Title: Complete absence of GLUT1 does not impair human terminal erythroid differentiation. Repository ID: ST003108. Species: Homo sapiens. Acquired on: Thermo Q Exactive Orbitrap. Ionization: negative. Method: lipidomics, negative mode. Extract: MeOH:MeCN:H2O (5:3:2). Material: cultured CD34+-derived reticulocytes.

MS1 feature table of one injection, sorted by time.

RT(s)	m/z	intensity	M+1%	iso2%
232	157.0610	1.6e4	-	-
232	715.6110	2.0e5	55	20
232	167.0818	3.2e4	-	-
232	885.9022	3.2e4	70	-
232	381.3743	1.8e4	-	-
232	195.1134	1.7e4	-	-
232	186.1130	2.0e4	-	-
232	194.8529	1.7e4	-	-
232	191.1072	1.5e4	-	-
233	661.6879	4.0e4	35	-
233	675.7034	3.3e4	-	-
233	205.0903	3.2e4	-	-
233	691.5661	2.4e4	-	-
233	138.0550	1.9e4	-	-
233	385.1875	1.8e4	-	-
233	269.1762	1.7e4	-	-
233	150.8886	1.6e4	-	-
233	145.8644	3.0e4	-	-
233	167.0706	1.8e4	-	-
233	355.2861	1.5e4	-	-
234	787.6743	2.5e4	-	-
234	183.0041	1.8e4	-	-
234	317.1246	1.5e4	-	-
234	255.1603	1.8e4	-	-
235	157.0497	3.4e4	-	-
235	401.2186	2.1e4	-	-
235	371.0663	1.9e4	-	-
235	252.0451	8.8e4	-	-
235	927.9490	2.6e4	-	-
235	188.1287	1.8e4	-	-
235	387.1671	1.8e4	-	-
235	1176.7822	1.7e4	-	-
236	153.0217	3.0e4	-	-
236	381.3743	1.8e4	-	-
236	325.1846	1.7e5	-	-
236	304.0863	4.7e4	-	-
236	289.0317	2.0e4	-	-
236	271.1556	1.9e4	-	-
237	371.0970	3.8e4	-	-
237	359.1717	3.3e4	-	-
237	703.7347	3.2e4	-	-
237	225.1131	2.2e4	-	-
237	371.2079	2.1e4	-	-
237	848.6683	2.0e4	-	-
237	194.8529	2.0e4	-	-
237	343.1405	1.9e4	-	-
237	234.1580	1.7e4	-	-
237	429.2134	2.4e4	-	-
237	465.1265	1.9e4	-	-
237	429.1247	1.8e4	-	-
238	785.6713	8.2e4	-	-
238	860.7111	2.0e4	-	-
238	164.0821	1.7e4	-	-
238	344.0779	4.2e4	-	-
238	145.8644	4.1e4	-	-
238	717.7502	2.5e4	-	-
238	373.0939	2.5e4	-	-
238	253.1448	1.7e4	-	-
238	183.1384	1.7e4	-	-
238	353.2002	1.4e4	-	-
238	221.0815	4.2e4	-	-
238	299.0444	1.7e4	-	-
239	786.6739	5.4e4	-	-
239	269.1762	2.0e4	-	-
239	165.0661	2.0e4	-	-
239	151.0504	2.0e4	-	-
239	325.3115	1.7e4	-	-
239	156.0172	7.9e4	-	-
239	773.6348	3.2e4	-	-
239	478.2165	1.8e4	-	-
239	1159.1696	1.8e4	-	-
239	341.2699	1.7e4	-	-
239	245.9837	1.4e4	-	-
240	270.2158	1.7e4	-	-
240	172.1416	1.7e4	-	-
240	403.1980	2.2e4	-	-
240	745.7818	2.0e4	-	-
240	212.1289	1.9e4	-	-
240	215.9015	1.7e4	-	-
241	141.0659	2.0e4	-	-
241	299.2232	1.7e4	-	-
241	438.1083	1.6e4	-	-
241	341.1970	2.2e4	-	-
241	269.1397	1.9e4	-	-
241	226.9944	1.9e4	-	-
241	297.1347	1.8e4	-	-
241	490.2532	1.8e4	-	-
241	465.1265	1.8e4	-	-
241	431.1937	1.7e4	-	-
241	375.1666	1.5e4	-	-
242	759.7970	2.2e4	-	-
242	145.0860	2.0e4	-	-
242	170.0815	1.8e4	-	-
242	461.3494	1.7e4	-	-
242	225.1494	1.6e4	-	-
242	859.7082	3.0e4	-	-
242	403.0004	2.4e4	-	-
242	1158.1723	2.2e4	-	-
242	1027.1637	2.2e4	-	-
242	357.1563	1.8e4	-	-
242	285.1712	1.8e4	-	-
242	335.0259	1.7e4	-	-
242	425.3643	1.7e4	-	-
243	145.8644	3.8e4	-	-
243	418.1958	3.4e4	-	-
243	169.8304	1.6e4	-	-
243	838.5627	1.5e4	-	-
243	155.8647	5.4e4	-	-
243	445.2430	2.4e4	-	-
243	875.1465	1.8e4	-	-
243	1157.1707	1.8e4	-	-
243	179.9548	1.8e4	-	-
243	381.3742	1.6e4	-	-
243	148.0758	1.5e4	-	-
244	1159.1714	2.7e4	-	-
244	385.1874	2.0e4	-	-
244	340.2036	2.0e4	-	-
244	194.8529	1.9e4	-	-
244	289.0313	1.8e4	-	-
244	175.9617	1.7e4	-	-
244	291.1606	1.7e4	-	-
245	375.2938	1.7e4	-	-
245	151.0503	1.7e4	-	-
245	250.0480	1.2e5	-	-
245	215.1650	2.3e4	-	-
245	226.1447	1.9e4	-	-
245	269.1761	1.8e4	-	-
245	245.9836	1.6e4	-	-
245	317.0589	1.7e4	-	-
245	172.1416	1.6e4	-	-
246	130.9950	2.0e4	-	-
246	423.3849	2.0e4	-	-
246	366.2686	1.7e4	-	-
246	165.0661	1.6e4	-	-
247	180.1023	1.9e4	-	-
247	164.0821	1.6e4	-	-
247	675.1869	1.5e4	-	-
247	346.0751	4.4e4	-	-
247	347.0355	1.7e4	-	-
248	145.8645	4.2e4	-	-
248	587.3406	2.1e4	-	-
248	197.0927	1.9e4	-	-
248	481.3029	1.9e4	-	-
248	127.0501	1.7e4	-	-
248	158.0143	2.8e4	-	-
248	168.0658	2.1e4	-	-
248	298.2471	1.8e4	-	-
248	294.7088	1.8e4	-	-
248	297.1347	1.7e4	-	-
248	381.3743	1.5e4	-	-
248	146.8657	2.3e4	-	-
248	765.5602	2.2e4	-	-
248	299.1139	2.0e4	-	-
248	299.0444	1.9e4	-	-
248	159.0766	1.9e4	-	-
248	519.3911	1.6e4	-	-
249	231.0867	2.2e4	-	-
249	283.1666	2.1e4	-	-
249	155.0817	1.7e4	-	-
249	440.1050	2.4e4	-	-
249	761.3908	1.8e4	-	-
249	215.9019	1.8e4	-	-
249	267.1240	1.7e4	-	-
249	138.0550	1.6e4	-	-
250	221.9709	1.7e4	-	-
250	195.1133	1.6e4	-	-
250	340.2035	2.0e4	-	-
250	357.1562	1.9e4	-	-
250	186.1574	1.8e4	-	-
250	271.1556	1.7e4	-	-
250	226.1447	1.6e4	-	-
251	253.1447	1.7e4	-	-
251	792.5292	2.8e4	-	-
251	228.1239	2.0e4	-	-
251	167.0706	1.8e4	-	-
251	375.2940	1.5e4	-	-
252	153.8677	8.2e4	-	-
252	297.2800	1.9e4	-	-
252	594.1239	1.7e4	-	-
252	227.0228	2.3e4	-	-
252	289.0315	2.1e4	-	-
252	285.1711	1.7e4	-	-
252	145.8642	3.8e4	-	-
252	170.0815	1.9e4	-	-
252	150.8886	1.9e4	-	-
252	127.0501	1.8e4	-	-
252	212.1289	1.8e4	-	-
252	317.0590	1.7e4	-	-
253	467.2870	5.0e4	-	-
253	299.2231	2.0e4	-	-
253	875.1465	2.0e4	-	-
253	470.2617	2.5e4	-	-
253	343.1918	2.3e4	-	-
253	289.1295	2.3e4	-	-
253	330.2922	2.1e4	-	-
253	1157.1710	1.8e4	-	-
253	519.3907	1.5e4	-	-
254	454.2083	2.5e4	-	-
254	691.5656	1.7e4	-	-
254	169.8304	1.5e4	-	-
254	391.3169	4.3e4	-	-
254	145.8643	4.1e4	-	-
254	341.1735	2.7e4	-	-
254	1176.7817	2.7e4	-	-
254	147.8598	2.7e4	-	-
254	313.2387	2.3e4	-	-
254	145.0860	1.8e4	-	-
254	536.4069	1.7e4	-	-
255	365.2652	7.6e4	-	-
255	421.1874	1.9e4	-	-
255	391.3056	5.3e4	-	-
255	128.9980	2.8e4	-	-
255	387.1671	1.7e4	-	-
255	343.2127	1.7e4	-	-
255	367.2619	2.8e4	-	-
255	311.1505	1.6e4	-	-
256	767.5438	7.7e4	-	-
256	510.3650	6.0e4	-	-
256	822.5712	5.0e4	-	-
256	871.5835	3.6e4	65	-
256	844.6068	3.3e4	-	-
256	796.5482	3.3e4	-	-
256	776.5610	2.7e4	-	-
256	820.5556	2.6e4	-	-
256	792.5793	2.3e4	-	-
256	473.2399	1.4e4	-	-
256	750.5449	7.2e4	42	-
256	479.2559	2.6e4	-	-
256	752.5593	2.3e4	-	-
256	281.1248	2.3e4	-	-
256	869.6751	2.1e4	-	-
256	786.6744	1.9e4	-	-
256	317.1245	1.9e4	-	-
256	227.9896	1.6e4	-	-
257	412.1617	9.8e4	-	-
257	868.6086	7.5e4	52	24
257	425.1854	3.6e4	-	-
257	740.5190	3.5e4	-	-
257	778.5771	2.9e4	-	-
257	818.5316	2.7e4	-	-
257	852.6138	2.5e4	-	-
257	393.1478	2.4e4	-	-
257	373.3146	2.4e4	-	-
257	313.1299	2.1e4	-	-
257	381.3743	1.6e4	-	-
257	509.3623	1.6e5	-	-
257	818.5927	1.6e5	52	14
257	766.5401	1.5e5	-	-
257	748.5297	6.7e4	50	-
257	845.5668	4.2e4	51	-
257	1175.7781	3.4e4	-	-
257	722.5140	2.7e4	-	-
257	843.5937	2.7e4	-	-
257	790.5378	2.6e4	-	-
257	768.5534	2.3e4	-	-
257	838.5612	1.8e4	-	-
257	366.2686	1.8e4	-	-
257	325.3115	1.6e4	-	-
258	239.0775	1.1e5	-	-
258	794.5483	7.0e4	71	-
258	511.3588	6.8e4	38	-
258	168.8315	5.3e4	-	-
258	407.2659	4.7e4	-	-
258	443.2427	4.7e4	-	-
258	519.2972	4.3e4	-	-
258	716.5247	3.0e4	-	-
258	567.0066	2.3e4	-	-
258	475.3825	1.9e4	-	-
258	691.5203	1.7e4	-	-
258	453.3955	1.6e4	-	-
258	213.9636	1.5e4	-	-
258	762.5101	3.2e4	-	-
258	221.9709	3.0e4	-	-
258	866.5929	2.9e4	-	-
258	485.0038	2.2e4	-	-
258	836.5462	1.8e4	-	-
258	423.3847	1.7e4	-	-
258	773.6345	1.6e4	-	-
258	136.8906	1.2e5	-	-
258	143.8675	8.0e4	-	-
258	135.8937	4.3e4	-	-
258	127.8724	2.4e4	-	-
258	534.3550	2.3e4	-	-
258	765.5607	2.1e4	-	-
258	216.9337	1.9e4	-	-
259	267.0659	2.1e5	-	-
259	161.9127	1.0e5	-	-
259	200.8584	6.0e4	-	-
259	258.9009	3.4e4	-	-
259	189.8812	3.4e4	-	-
259	280.0243	3.4e4	-	-
259	265.0502	3.3e4	-	-
259	223.0392	2.8e4	-	-
259	347.0356	2.5e4	-	-
259	251.0707	2.0e4	-	-
259	375.1666	1.8e4	-	-
259	167.8335	1.5e5	-	-
259	374.0544	3.7e4	-	-
259	357.1562	2.3e4	-	-
259	743.1401	2.0e4	-	-
259	137.8908	1.7e4	-	-
259	219.8755	1.6e4	-	-
259	253.0054	1.5e4	-	-
260	145.8643	4.4e4	-	-
260	403.0005	2.9e4	-	-
260	366.2214	2.3e4	-	-
260	264.9501	1.9e4	-	-
260	551.0327	1.8e4	-	-
260	227.0924	2.7e4	-	-
260	369.3013	2.6e4	-	-
260	215.1649	2.3e4	-	-
260	320.9973	1.9e4	-	-
261	207.1387	3.2e4	-	-
261	375.2939	2.1e4	-	-
261	481.3025	1.7e4	-	-
261	307.1945	3.8e4	-	-
261	650.1400	2.8e4	-	-
261	319.0561	2.3e4	-	-
261	429.1244	2.1e4	-	-
261	240.0587	1.7e4	-	-
262	455.2030	2.6e4	-	-
262	375.2021	1.6e4	-	-
262	269.1762	2.1e4	-	-
262	266.1518	2.0e4	-	-
262	341.1610	1.8e4	-	-
262	325.1662	1.7e4	-	-
263	1159.1707	2.5e4	55	-
263	241.9229	1.3e4	-	-
263	343.1772	2.4e4	-	-
263	301.1662	2.4e4	-	-
263	161.0446	1.8e4	-	-
263	306.1350	1.6e4	-	-
263	339.2003	9.4e4	-	-
263	245.1029	6.2e4	-	-
263	243.1239	3.7e4	-	-
263	285.2074	3.1e4	-	-
263	299.1867	3.0e4	-	-
263	415.2343	2.8e4	-	-
263	343.2127	2.0e4	-	-
263	471.2608	2.0e4	-	-
263	253.1447	2.0e4	-	-
263	465.1267	1.9e4	-	-
263	383.2808	1.9e4	-	-
263	399.2392	1.8e4	-	-
263	413.2186	1.8e4	-	-
263	786.6735	1.6e4	-	-
263	229.0716	1.4e4	-	-
264	166.8344	1.3e5	-	-
264	417.1923	1.2e5	-	-
264	301.1448	8.0e4	-	-
264	453.2051	8.0e4	-	-
264	438.1772	5.2e4	-	-
264	168.9886	3.8e4	-	-
264	301.1300	3.1e4	-	-
264	273.0982	2.8e4	-	-
264	283.1919	2.7e4	-	-
264	259.1553	2.7e4	-	-
264	503.2012	2.6e4	-	-
264	371.2078	2.3e4	-	-
264	259.0824	2.2e4	-	-
264	234.1580	1.9e4	-	-
264	289.9922	1.7e4	-	-
264	876.1469	1.6e4	-	-
264	398.1161	1.6e4	-	-
264	253.1810	1.5e4	-	-
264	155.1068	1.5e4	-	-
264	315.1453	4.1e4	-	-
264	385.1875	2.2e4	-	-
264	141.0910	1.6e4	-	-
264	327.2179	1.6e4	-	-
265	139.0060	1.3e5	-	-
265	209.0852	3.3e4	-	-
265	259.1187	3.7e4	-	-
265	286.0001	3.3e4	-	-
265	297.2800	2.2e4	-	-
265	249.8169	1.7e4	-	-
265	347.1715	1.5e4	-	-
266	287.1140	3.6e4	-	-
266	267.1239	1.7e4	-	-
266	263.9501	1.5e5	-	-
266	173.0447	6.8e4	-	-
266	145.8644	4.7e4	-	-
266	414.1588	3.7e4	-	-
266	162.9390	3.4e4	-	-
266	241.1445	2.9e4	-	-
266	271.1918	2.6e4	-	-
266	1158.1714	2.5e4	-	-
266	401.2186	2.4e4	-	-
266	271.1555	2.1e4	-	-
266	387.1669	2.0e4	-	-
266	158.9382	1.8e4	-	-
266	438.1078	1.6e4	-	-
266	251.1291	1.5e4	-	-
266	176.9595	1.5e4	-	-
266	353.2004	1.5e4	-	-
267	275.1505	2.3e4	-	-
267	495.2158	1.9e4	-	-
267	311.1505	1.8e4	-	-
267	425.3643	1.7e4	-	-
267	719.3444	2.8e4	-	-
